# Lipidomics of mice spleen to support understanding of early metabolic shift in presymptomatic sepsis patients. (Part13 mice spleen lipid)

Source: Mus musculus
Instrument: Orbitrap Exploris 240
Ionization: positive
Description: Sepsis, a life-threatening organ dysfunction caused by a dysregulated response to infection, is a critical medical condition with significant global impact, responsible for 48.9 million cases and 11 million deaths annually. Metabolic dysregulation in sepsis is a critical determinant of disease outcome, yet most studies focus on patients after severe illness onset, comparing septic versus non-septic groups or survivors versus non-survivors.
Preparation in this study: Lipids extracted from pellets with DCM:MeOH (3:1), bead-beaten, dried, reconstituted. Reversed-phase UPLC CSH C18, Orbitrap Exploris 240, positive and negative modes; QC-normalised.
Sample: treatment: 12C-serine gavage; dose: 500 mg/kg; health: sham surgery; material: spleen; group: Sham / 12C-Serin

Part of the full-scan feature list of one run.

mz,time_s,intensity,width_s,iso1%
283.175,48,2.9e5,24,-
295.101,49,9.4e5,4,-
429.228,49,4.3e5,4,-
357.023,49,4.3e5,4,-
217.079,49,2.9e5,3,-
388.254,49,2.4e5,41,-
565.354,49,2.1e5,7,-
390.219,49,1.8e6,3,18
355.070,49,5.5e5,5,29
214.253,49,4.9e5,3,-
499.807,49,4.2e5,4,-
301.285,49,3.8e5,3,-
282.114,49,3.5e5,3,-
910.563,49,3.4e5,5,-
495.304,49,2.6e5,3,-
327.207,49,2.5e5,4,-
810.543,49,2.5e5,5,-
609.379,49,2.2e5,2,-
344.228,49,2.1e5,22,-
288.290,50,5.7e5,7,-
279.102,50,3.2e5,2,-
361.249,50,2.9e5,3,-
335.133,50,5.2e5,5,19
755.469,50,3.7e5,5,41
449.327,50,2.6e5,5,39
381.120,50,2.3e5,4,-
472.307,51,8.7e5,4,31
399.217,51,3.8e5,4,35
253.180,51,2.7e5,3,-
868.517,51,2.1e5,5,49
452.322,52,1.2e6,4,27
533.286,52,7.6e5,5,27
307.032,52,6.8e5,3,-
309.242,52,6.3e5,4,-
344.280,52,5.7e5,4,25
372.311,52,5.1e5,4,-
477.223,52,4.9e5,4,-
309.030,52,3.4e5,4,-
508.384,52,3.3e5,3,-
836.594,52,3.0e5,5,54
505.255,52,2.9e5,4,-
427.314,52,2.5e5,5,56
567.364,52,1.4e6,4,37
414.228,52,9.0e5,3,26
460.197,52,6.0e5,4,28
283.126,52,5.2e5,5,19
792.568,52,4.9e5,5,54
434.032,52,3.2e5,10,-
442.259,52,3.0e5,4,-
398.205,52,2.9e5,3,-
640.393,53,1.3e6,12,-
297.082,53,1.0e6,5,-
225.043,53,6.2e5,4,-
339.153,53,5.1e5,7,28
337.075,53,3.9e5,4,24
224.063,53,3.8e5,4,-
530.348,53,3.1e5,5,37
331.217,53,2.9e5,4,-
225.060,53,2.9e5,5,-
848.516,53,2.4e5,7,42
804.491,53,2.2e5,11,-
399.045,53,2.1e5,3,-
478.236,54,1.4e6,3,29
704.516,54,1.2e6,5,37
450.204,54,9.4e5,3,32
748.542,54,9.1e5,5,45
578.040,54,8.4e5,12,107
516.332,54,7.9e5,4,31
866.556,54,7.2e5,10,81
542.324,54,4.0e5,4,-
430.259,54,3.4e5,3,36
263.121,54,3.4e5,4,-
492.251,54,3.3e5,3,-
433.782,54,3.3e5,8,-
251.128,54,2.8e5,3,-
351.253,54,2.3e5,6,-
552.353,54,2.2e5,5,-
298.082,54,2.2e5,5,-
660.489,54,1.6e6,5,41
329.223,54,2.3e5,5,29
616.463,55,1.8e6,5,32
265.079,55,6.2e5,4,20
500.361,55,2.1e5,5,67
572.437,56,2.0e6,5,32
440.337,56,3.5e5,4,25
478.348,56,3.5e5,5,48
350.173,56,6.1e5,3,15
894.635,56,2.5e5,5,47
597.375,56,2.1e5,11,60
528.411,57,2.3e6,5,30
310.235,57,4.9e5,3,-
384.192,57,3.4e5,5,33
456.335,57,3.1e5,5,55
536.371,57,2.8e5,3,58
518.324,57,2.4e5,4,26
484.384,58,2.1e6,7,28
514.359,58,4.5e5,3,54
850.609,58,4.3e5,5,46
434.322,58,3.9e5,5,38
806.584,58,6.4e5,5,45
492.346,58,5.3e5,4,51
302.305,58,3.3e5,4,17
966.657,58,2.1e5,3,55
440.358,59,2.1e6,8,25
762.557,59,1.1e6,5,46
470.332,59,5.5e5,5,64
922.630,59,3.8e5,3,51
244.227,59,3.6e5,3,-
565.036,59,2.7e5,5,36
718.531,60,1.5e6,5,40
503.114,60,8.7e5,4,27
878.604,60,8.2e5,4,52
448.319,60,5.7e5,4,55
457.252,60,5.2e5,3,-
372.311,60,1.7e6,5,21
834.578,60,1.7e6,4,45
396.332,60,1.5e6,9,25
309.242,60,1.2e6,5,23
442.295,60,1.0e6,3,28
291.232,60,5.7e5,5,21
344.279,60,4.6e5,5,25
369.206,60,4.5e5,3,-
379.306,60,4.4e5,9,24
468.309,60,3.6e5,7,22
426.306,60,3.1e5,3,-
400.342,60,3.0e5,5,30
520.332,60,2.1e5,9,-
494.324,61,2.2e6,6,27
674.505,61,2.1e6,5,38
349.235,61,1.3e6,5,20
335.279,61,1.2e6,5,17
425.775,61,6.1e5,7,58
633.351,61,4.9e5,4,33
620.358,61,4.7e5,3,-
227.164,61,3.9e5,5,-
305.168,61,3.5e5,3,-
386.327,61,3.5e5,5,28
408.368,61,3.0e5,5,-
275.201,61,2.7e5,3,-
630.479,62,2.3e6,5,35
347.219,62,1.5e6,4,21
850.542,62,1.4e6,7,48
307.227,62,1.4e6,4,20
370.295,62,1.2e6,4,24
363.193,62,6.4e5,4,17
352.306,62,5.2e5,5,18
365.209,62,4.7e5,5,-
384.311,62,4.5e5,4,22
285.161,62,3.2e5,3,-
229.099,62,2.6e5,3,-
522.326,62,2.4e5,7,-
224.128,62,1.1e6,84,-
781.982,62,8.1e5,7,91
277.216,62,6.6e5,7,-
398.326,62,6.6e5,8,-
432.368,62,6.5e5,5,23
416.337,62,6.3e5,4,27
409.293,62,3.9e5,5,20
430.404,62,3.8e5,4,27
446.384,62,3.7e5,3,-
404.337,62,2.8e5,5,25
628.292,62,2.3e5,5,-
452.395,62,2.2e5,13,-
485.356,62,2.2e5,7,45
242.284,62,2.1e5,3,-
355.204,62,2.1e5,3,-
521.657,63,5.8e5,6,25
566.322,63,5.7e5,4,34
515.261,63,2.6e5,3,-
356.288,63,2.3e5,10,-
432.420,64,2.3e5,3,-
441.330,64,2.1e5,5,48
300.061,64,2.5e6,4,-
282.050,64,6.8e5,4,-
203.086,64,5.3e5,5,-
542.321,64,4.7e5,3,-
226.042,64,4.4e5,5,-
448.185,64,4.4e5,5,34
672.434,64,4.3e5,7,139
341.109,64,3.3e5,3,-
504.827,64,3.2e5,9,48
295.227,64,3.1e5,6,-
227.040,64,2.9e5,3,-
283.030,64,2.8e5,5,-
478.176,64,2.5e5,4,-
250.038,64,2.3e5,4,-
477.217,64,2.0e5,3,-
554.288,65,2.4e6,3,29
224.062,65,2.3e6,4,-
570.356,65,2.1e6,4,36
202.078,65,2.1e6,5,11
355.070,65,1.8e6,4,35
225.061,65,1.8e6,4,-
301.058,65,1.7e6,4,-
227.022,65,9.0e5,4,-
248.059,65,7.3e5,4,-
207.032,65,5.3e5,4,-
521.992,65,5.1e5,7,-
420.154,65,4.9e5,4,32
283.047,65,4.7e5,4,-
504.576,65,3.9e5,5,46
406.139,65,3.6e5,4,-
820.599,65,3.3e5,7,46
322.078,65,3.1e5,4,-
766.531,65,2.4e5,3,-
549.045,65,2.3e5,3,-
448.342,66,2.5e6,4,30
443.236,66,9.6e5,4,29
572.335,66,6.7e5,4,25
233.190,66,6.1e5,3,-
776.573,66,4.4e5,5,47
300.145,66,3.1e5,71,-
524.275,66,2.3e5,3,-
620.358,66,1.6e6,3,45
564.296,66,1.3e6,3,38
592.328,66,4.3e5,3,48
547.269,66,3.9e5,3,-
332.331,67,2.0e6,4,30
442.353,67,6.5e5,5,29
673.101,67,3.6e5,11,-
722.505,67,3.3e5,3,-
424.342,68,1.9e6,5,30
478.293,68,6.8e5,4,29
732.547,68,6.1e5,5,40
393.321,68,5.4e5,5,17
335.133,68,4.4e5,6,27
678.479,68,3.5e5,4,44
384.347,68,2.8e5,4,27
397.054,68,2.7e5,4,-
438.081,68,2.2e5,6,-
316.321,68,2.1e5,9,-
410.348,68,1.9e6,5,23
688.521,68,7.9e5,6,39
528.309,68,7.9e5,3,32
291.253,68,7.0e5,4,16
644.495,69,8.0e5,6,40
634.453,69,3.0e5,5,39
349.295,70,1.3e6,5,22
366.321,70,6.4e5,5,23
422.384,70,2.4e5,6,-
355.284,70,1.1e6,7,-
418.353,70,5.4e5,6,23
395.277,70,4.5e5,7,22
590.427,70,3.6e5,3,36
373.295,70,2.9e5,10,19
394.353,70,2.3e5,9,25
438.343,71,1.6e6,4,25
600.468,71,8.4e5,6,36
305.269,71,5.4e5,5,18
556.304,71,5.4e5,4,33
556.442,72,8.3e5,6,31
394.316,72,3.7e5,4,22
377.290,72,3.6e5,3,-
398.327,73,8.5e5,3,23
370.295,73,6.4e5,3,24
347.219,73,4.7e5,3,17
325.237,73,4.5e5,3,26
342.264,73,4.0e5,3,19
356.389,73,9.0e5,4,23
606.379,73,2.5e5,3,31
502.374,73,2.2e5,4,33
227.201,73,2.2e5,5,-
282.279,74,2.0e6,4,19
300.290,74,1.3e6,4,20
512.416,74,9.4e5,7,31
450.358,74,2.7e5,5,41
415.073,75,4.3e5,4,33
468.389,75,8.9e5,7,26
776.573,75,3.0e5,4,46
359.125,75,2.8e5,7,29
746.563,75,2.3e5,9,42
732.547,76,5.0e5,4,36
616.385,76,4.5e5,8,-
923.571,77,3.3e5,13,127
702.536,77,2.9e5,9,44
616.719,77,2.4e5,10,-
341.248,77,2.3e5,4,21
284.331,77,1.1e6,4,19
688.521,78,7.6e5,4,41
424.363,78,7.1e5,7,28
548.386,78,6.2e5,5,41
616.050,78,4.4e5,9,27
475.297,78,3.8e5,5,40
492.324,78,3.7e5,4,32
621.476,78,2.4e5,5,35
572.371,79,2.1e6,5,33
333.240,79,4.7e5,4,22
658.510,79,3.5e5,10,46
460.297,79,3.1e5,3,-
380.337,79,3.0e5,6,29
293.247,79,1.3e6,5,23
644.495,79,1.2e6,5,37
363.310,79,5.2e5,6,27
614.484,79,4.6e5,10,38
298.347,79,3.9e5,4,26
600.468,81,1.8e6,4,34
331.224,81,1.2e6,6,20
466.141,81,2.5e5,3,45
524.335,81,2.3e5,3,17
431.104,81,2.3e5,3,-
478.330,81,2.2e5,4,-
518.322,81,8.1e5,4,25
302.305,81,6.4e5,3,20
580.292,81,3.4e5,4,-
319.284,81,2.9e5,7,-
634.291,81,2.6e5,3,-
317.247,82,1.4e6,3,26
570.458,82,4.7e5,11,39
357.240,82,4.3e5,3,27
476.373,82,2.8e5,3,39
285.221,82,2.1e5,4,-
556.442,83,2.3e6,4,32
354.300,83,1.4e6,6,23
382.332,83,1.1e6,6,30
530.324,83,1.1e6,4,29
368.316,83,5.5e5,6,24
347.198,83,3.7e5,5,-
594.376,83,3.3e5,7,-
526.431,83,4.6e5,12,-
431.068,83,2.5e5,8,44
251.047,83,2.1e5,3,-
402.358,84,8.0e5,4,-
444.368,84,3.1e5,2,-
454.293,85,1.8e6,4,26
270.315,85,1.2e6,3,-
219.174,85,4.0e5,3,-
575.621,85,2.5e5,5,-
301.058,85,2.2e6,4,22
429.089,85,2.2e6,4,-
227.022,85,1.8e6,4,-
282.051,85,1.1e6,4,-
430.089,85,1.1e6,4,-
528.392,85,1.1e6,5,-
283.048,85,8.6e5,4,-
322.078,85,7.4e5,4,-
341.109,85,7.1e5,4,-
226.042,85,6.8e5,4,-
227.040,85,6.2e5,4,-
431.087,85,5.7e5,4,40
229.001,85,5.0e5,4,-
623.064,85,3.5e5,5,-
285.009,85,3.2e5,3,-
227.452,85,3.1e5,5,-
267.000,85,3.1e5,3,-
439.382,85,2.9e5,5,-
227.175,85,2.6e5,5,-
489.108,85,2.5e5,5,-
489.129,85,2.5e5,5,-
248.059,86,1.6e6,4,-
207.032,86,1.2e6,3,-
203.086,86,1.0e6,5,-
449.115,86,9.4e5,5,-
512.184,86,8.4e5,5,-
375.095,86,7.1e5,4,-
548.371,86,6.2e5,5,-
283.030,86,5.8e5,4,-
552.196,86,4.8e5,5,49
462.147,86,3.6e5,4,-
241.074,86,3.5e5,5,-
639.038,86,2.5e5,3,-
394.353,86,2.3e5,15,-
620.391,86,2.1e5,5,-
256.300,87,2.3e6,4,20
576.332,87,1.9e6,4,47
494.173,87,1.5e6,5,48
590.349,87,9.3e5,3,-
250.038,87,5.5e5,4,-
482.405,87,5.1e5,14,-
632.395,87,4.7e5,2,-
397.201,87,3.1e5,2,-
767.159,87,2.6e5,5,-
516.041,87,2.1e5,5,-
558.319,87,9.8e5,3,38
399.310,87,8.0e5,4,-
357.300,87,5.4e5,4,-
462.379,87,4.1e5,4,-
490.411,87,2.8e5,3,-
339.289,87,2.8e5,3,-
438.379,88,4.9e5,11,-
407.337,89,5.5e5,4,-
336.326,89,3.3e5,4,26
487.352,89,8.6e5,4,36
452.374,90,1.2e6,5,28
480.309,90,8.6e5,4,26
363.310,91,1.9e6,4,21
380.337,91,1.3e6,4,21
436.400,91,4.8e5,4,35
368.352,91,2.1e5,4,-
548.371,91,1.1e6,4,30
352.321,91,5.8e5,5,30
686.574,91,4.8e5,3,38
387.205,91,4.1e5,4,19
408.368,91,3.4e5,5,25
480.344,91,3.3e5,5,31
324.290,91,3.3e5,4,26
425.410,91,2.3e5,5,28
464.358,91,2.2e5,3,-
377.326,91,2.1e5,11,-
360.363,92,8.3e5,5,29
523.097,92,5.4e5,4,52
